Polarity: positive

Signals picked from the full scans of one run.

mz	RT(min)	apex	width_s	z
102.087	16.95	4.1e1	5	-
637.625	16.95	9.4e1	6	-
144.987	16.98	9.0e1	12	-
670.643	16.98	7.8e1	2	-
589.543	16.98	7.4e1	4	-
535.504	16.98	4.8e1	4	-
614.540	16.99	8.1e1	5	-
629.576	16.99	7.7e1	4	-
407.327	16.99	5.5e1	4	-
619.598	17.02	1.0e2	4	-
647.623	17.04	1.1e2	4	-
158.962	17.04	9.3e1	3	-
514.533	17.04	5.2e1	3	-
1096.576	17.05	2.1e1	3	-
643.595	17.06	7.6e1	4	-
518.472	17.06	7.2e1	5	-
653.649	17.06	7.1e1	8	-
494.472	17.06	7.0e1	5	-
1001.503	17.06	3.1e1	6	-
649.654	17.06	1.0e2	3	-
512.520	17.06	1.0e2	6	-
629.588	17.06	8.7e1	5	-
853.461	17.06	7.2e1	6	-
567.557	17.07	1.0e2	4	-
691.693	17.07	7.8e1	7	-
355.289	17.07	5.6e1	6	-
507.462	17.07	4.8e1	5	-
537.917	17.07	4.4e1	5	-
746.740	17.07	4.1e1	5	-
541.530	17.08	6.2e1	6	-
528.565	17.08	4.5e1	5	-
760.807	17.09	5.0e1	4	-
533.481	17.10	7.0e1	6	-
654.692	17.11	6.7e1	4	-
647.615	17.11	1.0e2	4	-
525.520	17.11	7.5e1	3	-
639.628	17.12	9.9e1	5	-
129.992	17.12	5.2e1	18	-
710.491	17.12	4.2e1	3	-
563.533	17.13	9.4e1	3	-
443.341	17.13	8.8e1	4	-
698.668	17.13	7.6e1	4	-
747.515	17.13	7.4e1	3	-
748.538	17.13	4.8e1	4	-
664.450	17.14	9.7e1	7	-
1347.901	17.14	8.4e1	4	-
778.551	17.14	5.9e1	5	-
493.453	17.14	4.9e1	7	-
661.624	17.15	1.0e2	5	-
663.671	17.15	8.7e1	6	-
689.666	17.15	6.9e1	5	-
703.675	17.15	4.8e1	5	-
551.539	17.16	1.0e2	4	-
558.515	17.16	7.6e1	8	-
766.516	17.16	6.2e1	5	-
496.486	17.17	9.7e1	3	-
494.475	17.17	8.8e1	4	-
699.665	17.17	3.9e1	5	-
464.433	17.17	3.2e1	7	-
569.584	17.17	8.7e1	4	-
702.665	17.17	8.5e1	6	-
530.471	17.17	5.8e1	4	-
506.482	17.18	8.3e1	7	-
668.587	17.18	6.8e1	4	-
559.490	17.18	6.4e1	8	-
715.671	17.18	6.0e1	8	-
339.354	17.18	3.0e1	3	-
744.712	17.19	4.6e1	4	-
102.097	17.19	4.1e1	4	-
752.690	17.19	3.0e1	5	-
583.591	17.20	9.1e1	4	-
601.545	17.20	8.0e1	4	-
338.347	17.21	1.0e2	4	-
500.517	17.21	5.8e1	5	-
664.439	17.22	3.4e1	3	-
469.939	17.23	6.5e1	3	-
681.683	17.23	6.1e1	6	-
544.492	17.23	6.0e1	5	-
444.351	17.24	3.9e1	4	-
679.688	17.25	7.0e1	5	-
718.726	17.26	9.9e1	4	-
838.844	17.27	8.5e1	10	-
684.659	17.28	8.6e1	5	-
877.786	17.28	3.3e1	5	-
561.511	17.28	8.8e1	6	-
537.924	17.28	6.0e1	7	-
802.789	17.28	5.6e1	4	-
508.490	17.29	1.0e2	7	-
645.613	17.29	9.8e1	3	-
496.485	17.30	1.0e2	5	-
549.523	17.30	8.1e1	3	-
355.290	17.30	7.4e1	8	-
490.411	17.30	2.9e1	4	-
682.781	17.31	2.8e1	4	-
144.989	17.32	8.9e1	11	-
572.531	17.32	8.1e1	5	-
494.468	17.32	7.9e1	4	-
535.509	17.32	7.2e1	15	-
571.551	17.32	5.2e1	5	-
601.546	17.33	8.4e1	6	-
679.676	17.33	7.4e1	5	-
686.450	17.33	6.8e1	4	-
677.683	17.33	8.9e1	6	-
585.607	17.34	3.8e1	3	-
469.935	17.35	6.7e1	4	-
147.934	17.35	2.7e1	5	-
512.529	17.36	1.0e2	3	-
443.332	17.36	9.3e1	6	-
525.524	17.37	6.6e1	4	-
708.824	17.37	2.6e1	4	-
611.621	17.38	1.0e2	6	-
509.482	17.38	4.7e1	5	-
146.980	17.38	3.8e1	6	-
700.674	17.39	9.7e1	6	-
906.839	17.39	7.6e1	4	-
709.716	17.39	5.0e1	4	-
762.768	17.39	3.0e1	3	-
706.691	17.39	9.3e1	6	-
569.546	17.39	8.8e1	4	-
532.457	17.39	7.5e1	4	-
494.477	17.39	7.1e1	4	-
483.474	17.39	3.2e1	4	-
643.593	17.40	8.7e1	5	-
265.957	17.40	7.9e1	6	-
734.750	17.40	7.0e1	4	-
406.343	17.40	4.2e1	3	-
589.549	17.41	1.0e2	5	-
144.986	17.41	7.9e1	3	-
530.469	17.41	4.7e1	5	-
713.678	17.41	4.1e1	5	-
670.631	17.43	1.0e2	3	-
553.545	17.43	9.6e1	3	-
700.752	17.43	4.2e1	5	-
531.431	17.44	7.7e1	5	-
787.428	17.44	5.4e1	3	-
665.657	17.44	8.6e1	5	-
905.544	17.44	8.5e1	2	-
506.465	17.44	6.5e1	5	-
759.408	17.45	9.5e1	4	-
627.550	17.45	4.9e1	5	-
496.487	17.46	8.4e1	9	-
144.990	17.46	8.3e1	8	-
639.656	17.47	8.1e1	5	-
542.556	17.47	7.3e1	3	-
585.484	17.47	4.9e1	6	-
584.497	17.48	4.8e1	4	-
684.627	17.49	9.0e1	6	-
521.494	17.50	7.0e1	3	-
406.332	17.50	5.8e1	8	-
601.550	17.50	9.6e1	5	-
539.540	17.50	8.9e1	4	-
508.486	17.51	1.0e2	7	-
838.847	17.51	9.8e1	6	-
546.511	17.51	9.7e1	8	-
570.587	17.51	9.3e1	6	-
511.499	17.51	6.4e1	4	-
129.992	17.51	4.5e1	3	-
498.497	17.52	9.6e1	4	-
523.497	17.52	8.1e1	4	-
476.436	17.53	3.2e1	5	-
586.527	17.54	9.3e1	5	-
561.522	17.54	8.7e1	4	-
657.587	17.54	8.0e1	5	-
716.707	17.55	9.3e1	8	-
708.678	17.55	8.3e1	7	-
527.532	17.55	5.3e1	4	-
517.449	17.55	4.6e1	8	-
520.491	17.55	1.1e2	7	-
758.722	17.55	4.5e1	5	-
494.476	17.56	8.5e1	8	-
728.708	17.56	6.8e1	5	-
519.450	17.56	5.3e1	6	-
529.395	17.56	2.4e1	5	-
542.559	17.57	9.9e1	4	-
512.521	17.57	9.6e1	7	-
546.499	17.57	8.9e1	6	-
573.528	17.57	7.8e1	4	-
605.916	17.58	7.2e1	4	-
581.578	17.59	1.0e2	2	-
129.989	17.59	3.9e1	4	-
545.459	17.61	5.4e1	7	-
744.713	17.61	3.5e1	3	-
1006.760	17.63	5.6e1	7	-
413.283	17.63	5.0e1	8	-
649.642	17.64	1.0e2	4	-
609.617	17.64	9.5e1	3	-
129.994	17.64	5.0e1	2	-
802.785	17.65	7.1e1	10	-
663.676	17.65	7.0e1	3	-
633.607	17.66	9.9e1	3	-
572.543	17.67	7.0e1	5	-
573.511	17.67	6.6e1	5	-
1790.534	17.67	3.9e1	3	-
1586.632	17.69	6.8e1	6	-
710.694	17.69	5.1e1	4	-
1348.733	17.69	4.7e1	3	-
1654.616	17.70	7.0e1	4	-
635.877	17.70	5.5e1	4	-
421.345	17.70	4.2e1	7	-
539.537	17.71	7.1e1	3	-
